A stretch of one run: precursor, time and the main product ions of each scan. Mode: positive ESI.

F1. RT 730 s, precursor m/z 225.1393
(210.1092 100) (182.0838 87) (209.1140 61) (197.0997 56) (208.1041 52) (182.1106 44) (211.1122 41) (158.0907 39) (195.0992 38) (183.0935 37) (199.1205 36) (208.1254 36) (198.1167 35) (128.9525 34) (154.0628 33) (115.9539 32) (117.9809 32) (146.0596 31)

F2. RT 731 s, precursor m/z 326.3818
(107.9597 100) (123.0746 97) (213.7953 90) (282.3205 87) (266.1713 84) (139.9220 83) (169.1252 77) (190.0407 74) (281.0782 72) (322.1976 72) (324.2006 72) (243.1400 64) (283.2338 62) (298.1374 59) (184.2004 58) (306.1744 58) (276.9971 57) (115.9541 55)

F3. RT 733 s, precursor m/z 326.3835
(186.2192 100) (229.1747 98) (159.0213 88) (210.8727 86) (186.1168 84) (324.3254 79) (316.8306 75) (138.1318 62) (255.1570 61) (287.1543 61) (280.1379 57) (232.1783 55) (215.2491 50)

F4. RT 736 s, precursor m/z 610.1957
(355.0674 100) (285.0085 38) (222.1492 35) (324.3408 33) (173.1466 32) (221.1007 31) (278.0582 31) (489.6615 31) (335.0880 30) (357.0716 30) (158.9617 30) (375.8913 29) (608.3528 29) (220.0930 28) (282.2808 27) (328.1860 27) (420.0569 27) (156.9986 27)

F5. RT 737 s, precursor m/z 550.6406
(313.1799 100) (166.0861 22) (193.1253 20) (185.8895 20) (281.0920 18) (425.0627 18) (221.1332 17) (548.4775 17) (483.2987 17) (312.1708 16) (450.4985 16) (264.2277 16) (547.4017 15) (186.1174 15) (268.3118 15) (443.3233 15) (547.5926 15) (156.8964 14)

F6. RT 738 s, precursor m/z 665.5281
(144.0661 100) (210.1138 99) (193.1249 97) (177.1035 92) (177.1273 88) (388.2058 88) (662.5365 86) (106.8770 79) (187.1118 78) (341.0132 74) (560.5353 71) (552.3553 69) (175.1312 68) (314.1842 67) (634.5236 67) (217.1245 65) (309.1055 65) (393.3501 64)

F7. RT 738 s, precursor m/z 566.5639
(264.2654 100) (282.2750 33) (252.2706 27) (129.9804 22) (250.9417 21) (283.2622 20) (284.2921 20) (448.1739 20) (371.2032 19) (266.2686 18) (563.3509 18) (93.0652 18) (158.9664 18) (319.1016 18) (548.5439 17) (253.2652 17) (261.2249 16) (312.3214 16)

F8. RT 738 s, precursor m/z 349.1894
(133.0951 100) (121.0982 91) (133.9688 91) (107.9576 90) (271.9343 90) (179.0922 85) (129.9804 83) (113.0522 72) (143.9252 72) (347.2468 72) (335.0873 69) (213.0076 60) (347.1616 52)

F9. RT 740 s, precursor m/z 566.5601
(264.2654 100) (548.5396 47) (264.3240 22) (265.2673 21) (432.9612 19) (131.9887 17) (563.4606 17) (215.1412 15) (274.1038 15) (294.2337 15) (398.2857 15) (226.9551 15) (549.5452 15) (117.0815 14) (243.9345 14) (267.2595 14) (131.0691 14) (261.1958 14)

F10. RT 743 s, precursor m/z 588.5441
(283.2774 100) (498.3720 93) (229.1902 88) (117.0472 78) (418.2315 76) (162.9927 75) (129.9815 72) (159.1371 72) (211.0464 72) (223.1285 71) (309.1250 71) (441.3100 67) (236.2313 64) (241.2111 64) (232.0878 62) (585.4604 62) (258.1855 60) (279.1237 60)

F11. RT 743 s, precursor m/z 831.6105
(184.0662 100) (355.0688 71) (526.4713 58) (769.4992 39) (222.0951 35) (294.1721 34) (768.4916 33) (281.0412 31) (299.0618 31) (239.1110 29) (268.1480 29) (356.0698 29) (205.1055 28) (331.1182 28) (829.6470 28) (524.9750 27) (647.7919 27) (285.2829 26)

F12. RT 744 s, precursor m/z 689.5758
(184.0686 100) (687.5504 37) (431.0808 31) (686.4436 27) (361.0357 26) (432.0822 23) (241.0933 22) (679.5204 21) (355.0630 21) (343.0116 19) (549.4830 19) (162.1173 18) (343.1950 18) (222.0823 18) (300.0578 18) (185.0660 17) (133.0789 17) (252.1626 17)

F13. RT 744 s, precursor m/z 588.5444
(313.2676 100) (164.1095 66) (534.8077 65) (286.2482 62) (127.1065 60) (321.1409 58) (134.9908 53) (530.5236 52) (387.1869 51) (78.1070 49) (163.9285 49) (177.1113 46) (551.4666 45) (578.9070 44) (586.5865 41) (342.1932 40) (525.2759 40) (586.5287 40)

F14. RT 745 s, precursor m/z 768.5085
(729.4844 100) (184.0665 99) (184.1407 43) (241.1057 36) (339.3066 36) (252.1595 35) (283.1664 35) (261.1667 33) (475.0141 31) (145.9851 30) (625.5132 30) (204.1805 29) (629.5562 29) (124.9956 28) (176.9868 28) (315.1720 28) (627.5112 28) (254.1918 28)

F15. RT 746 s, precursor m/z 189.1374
(173.1042 100) (160.0961 56) (159.0830 47) (187.1283 46) (171.0855 43) (172.0986 37) (174.1131 26) (179.0760 25) (162.1198 25) (155.1142 23) (158.0879 23) (146.0839 21) (157.0718 21) (70.9513 20) (129.0609 20) (156.0771 20) (173.0728 20) (106.8975 19)

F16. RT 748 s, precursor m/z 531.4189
(104.9921 100) (177.0423 59) (471.0113 58) (395.2733 56) (529.3983 56) (127.1064 54) (529.3488 49) (482.3613 48) (283.1729 47) (289.7831 47) (191.1197 46) (232.0206 46) (235.1709 46) (291.1971 45) (337.8018 45) (395.1745 45) (490.2454 44) (200.9551 43)

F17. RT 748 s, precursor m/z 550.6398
(313.1777 100) (314.1801 90) (264.2642 66) (355.0641 51) (405.0998 50) (187.9315 48) (345.0918 48) (547.4044 48) (149.0588 38) (548.4642 37) (59.0372 36) (282.2764 35) (225.0370 34) (458.2363 34) (366.0573 33) (193.0112 32) (475.2696 32) (548.6246 32)

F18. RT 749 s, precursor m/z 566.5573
(264.2648 100) (282.2781 29) (265.2668 20) (312.3228 20) (212.9727 12) (266.1711 12) (226.9458 12) (284.2944 12) (311.2931 12) (546.9492 12) (140.9544 12) (159.1370 12) (236.2556 12) (321.1234 12) (121.0960 11) (564.2814 11) (252.2603 10) (219.2050 10)

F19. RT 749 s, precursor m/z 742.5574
(184.0666 100) (164.0066 94) (601.5101 61) (703.4651 58) (120.9625 48) (605.4924 42) (191.1365 37) (124.9979 36) (463.2219 36) (704.4659 34) (159.1144 31) (602.5211 30) (186.1225 24) (551.4250 24) (738.9396 24) (551.3737 24) (133.0745 23) (165.8474 23)

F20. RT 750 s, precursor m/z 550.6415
(313.1814 100) (161.0376 48) (186.1116 42) (151.0633 39) (281.1615 36) (78.0087 36) (149.0712 36) (264.2592 36) (133.0768 35) (349.1513 35) (394.9655 35) (265.2630 34) (255.1350 34) (459.3109 33) (107.0389 29) (525.3630 29) (298.3365 29) (403.2285 29)

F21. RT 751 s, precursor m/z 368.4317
(324.3248 100) (350.1940 72) (324.3625 70) (267.1660 63) (324.2085 61) (319.0953 57) (185.0091 56) (194.9990 56) (325.3271 54) (282.1707 52) (205.9677 46) (299.0629 46) (141.9062 45) (330.0920 45) (163.0642 42) (301.1101 40) (211.1423 19) (346.3845 14)

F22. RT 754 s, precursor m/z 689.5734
(184.0686 100) (686.4445 22) (186.1171 18) (432.0845 18) (245.1357 16) (97.0201 16) (217.0806 15) (671.4962 15) (260.7204 15) (341.0170 15) (171.2223 15) (231.1673 15) (252.0208 14) (269.2899 14) (372.1086 14) (622.5481 14) (178.1111 14) (322.8372 14)

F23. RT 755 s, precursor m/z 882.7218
(307.0779 100) (381.1527 86) (325.0898 79) (326.0912 31) (305.8681 28) (325.1254 26) (278.6984 25) (235.0981 24) (263.1070 24) (437.2175 23) (200.1019 23) (294.9374 23) (308.0815 22) (377.1994 22) (380.1922 22) (382.1488 22) (397.2348 22) (577.1379 22)

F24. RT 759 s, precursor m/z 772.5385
(184.0689 100) (385.2693 73) (203.1786 62) (729.4861 50) (361.2795 47) (769.4831 40) (730.4831 37) (733.5152 37) (387.2957 35) (770.5943 35) (288.1875 33) (193.1279 32) (230.1491 32) (463.2153 32) (109.0935 32) (568.3585 32) (586.2745 32) (313.2682 31)

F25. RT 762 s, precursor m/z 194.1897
(150.1219 100) (107.0809 67) (177.8511 66) (181.0843 66) (121.0830 61) (123.0901 61) (150.0836 60) (50.9535 57) (169.0709 57) (175.9326 57) (151.1286 50) (177.0507 49) (117.0472 46) (104.0452 42) (122.0878 38) (98.0340 37) (144.0733 33) (171.1573 8)

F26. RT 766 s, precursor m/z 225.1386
(195.0864 100) (210.1096 74) (209.1064 50) (194.1016 46) (183.0858 42) (181.0835 38) (121.0804 37) (144.8596 37) (197.0984 36) (116.9640 33) (128.0569 33) (203.0616 33) (208.1137 33) (166.0571 32) (212.1263 32) (128.8416 31) (201.1411 31) (196.1081 31)

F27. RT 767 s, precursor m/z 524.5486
(268.2953 100) (256.2627 56) (286.3018 54) (507.5278 28) (522.5906 28) (506.5282 24) (257.2686 23) (253.2600 22) (491.5194 21) (112.1129 21) (285.2962 20) (283.1295 20) (491.2151 19) (506.5006 18) (508.5356 18) (269.3015 17) (437.3476 17) (282.2731 14)

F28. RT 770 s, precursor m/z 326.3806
(186.2168 100) (310.1802 40) (98.9778 37) (268.2949 35) (281.1381 30) (186.1821 30) (258.0511 28) (242.2441 27) (107.0519 27) (233.1041 27) (240.1584 27) (184.2030 25) (296.1446 25) (313.1763 25) (240.7908 24) (118.9208 22) (271.1212 22) (309.1404 18)

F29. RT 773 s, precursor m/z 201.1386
(183.0855 100) (169.0708 88) (173.0977 64) (159.0873 58) (171.0897 53) (170.0876 43) (172.1092 38) (185.1103 37) (94.0429 35) (82.0851 35) (187.1284 35) (101.0534 34) (160.1051 34) (197.1105 34) (189.1069 32) (115.0519 31) (133.9644 31) (144.0806 30)

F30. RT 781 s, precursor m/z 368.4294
(368.4260 100) (324.3202 25) (279.0871 23) (211.0752 23) (125.1248 22) (303.0769 22) (338.0402 22) (306.2787 21) (171.1493 19) (366.3206 19) (215.0188 16) (267.1556 16) (364.9397 16) (127.0663 6)

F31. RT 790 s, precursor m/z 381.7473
(343.1906 100) (362.2010 37) (361.2043 36) (266.2791 19) (344.1957 17) (179.9717 16) (313.2007 13) (343.1139 13) (323.2193 13) (376.2837 12) (312.1980 12) (216.9689 12) (335.1306 12) (154.9333 12) (331.2086 12) (356.3739 12) (373.2717 12) (136.0121 11)

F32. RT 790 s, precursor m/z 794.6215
(184.0681 100) (651.5395 15) (186.0697 9) (792.5762 9) (185.0711 9) (606.5547 9) (655.3383 7) (737.5385 7) (606.3422 7) (738.5333 7) (431.1909 6) (529.1130 6) (95.0778 6) (146.9772 6) (182.1402 6) (422.7593 6) (491.7226 6) (756.5160 6)

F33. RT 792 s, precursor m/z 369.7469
(337.2000 100) (268.2571 89) (331.2121 88) (303.1856 78) (136.9301 73) (355.2441 70) (295.2000 65) (220.0155 64) (165.0231 63) (212.9753 63) (365.8175 63) (137.1234 62) (364.2400 62) (136.1768 61) (348.2368 61) (104.9806 58) (362.2552 58) (178.9748 57)

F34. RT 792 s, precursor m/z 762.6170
(184.0679 100) (264.2662 27) (274.0863 25) (385.2729 16) (204.0825 15) (168.0600 14) (502.4922 14) (265.2646 12) (367.1429 11) (339.2917 8) (601.5161 8) (138.0481 7) (378.2813 7) (257.0889 6) (379.2881 6) (167.0278 6) (275.1044 6) (463.2413 6)

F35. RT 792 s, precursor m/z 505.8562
(496.8380 100) (249.0318 65) (264.2648 60) (364.6996 58) (366.7618 57) (453.7754 57) (442.4550 53) (483.2138 52) (313.7676 50) (414.7388 50) (462.1714 50) (423.2460 50) (502.7643 50) (387.2845 49) (440.2481 49) (497.3550 49) (425.3182 48) (450.5053 48)

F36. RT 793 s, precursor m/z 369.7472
(337.1997 100) (362.2528 64) (264.2669 63) (338.2021 63) (355.2157 48) (307.1776 37) (250.9321 35) (179.9665 35) (245.2664 32) (147.1076 32) (270.1453 31) (341.2666 31) (214.9229 30) (253.1498 30) (256.1943 30) (261.9488 30) (313.2098 30) (257.1476 29)

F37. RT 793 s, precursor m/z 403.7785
(343.1901 100) (313.1984 46) (337.2004 46) (361.1995 44) (345.2180 33) (339.2161 29) (360.6913 28) (365.2578 27) (327.2082 27) (291.1907 26) (376.7704 26) (385.3494 26) (331.2181 25) (355.2168 25) (368.1946 25) (385.2797 25) (277.1393 25) (382.7682 24)

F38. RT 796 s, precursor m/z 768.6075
(184.0691 100) (459.1746 10) (666.4994 10) (603.2166 9) (497.2577 9) (391.1750 9) (460.2283 9) (667.0388 9) (197.9882 9) (554.3630 8) (280.2682 8) (707.7623 8) (401.1379 8) (463.2936 8) (274.0894 8) (699.0402 8) (730.5110 8) (147.0932 8)

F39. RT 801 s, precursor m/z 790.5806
(184.0667 100) (787.5280 50) (606.5396 36) (731.0519 29) (505.3141 29) (773.9939 26) (339.2949 25) (200.9492 25) (489.2629 24) (749.1998 24) (185.0718 23) (742.5275 23) (526.3303 23) (563.2594 22) (603.4785 21) (653.8406 21) (788.5338 21) (366.1367 20)

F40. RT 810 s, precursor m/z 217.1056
(113.0516 100) (116.8684 55) (112.9358 54) (128.9796 40) (137.9613 37) (170.0448 32) (131.0509 26)

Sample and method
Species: Homo sapiens
Instrument: maXis
Preparation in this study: Sputum extracted sequentially with ethyl acetate then methanol, dried, redissolved in methanol; Bruker maXis qTOF, water/acetonitrile gradient with 0.1% formic acid, positive mode data-dependent MS/MS.
Run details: extract: ethyl acetate then methanol; material: sputum; clinical group: cystic fibrosis
Title: Old Sputum Longitudinal
Keywords: CF sputum
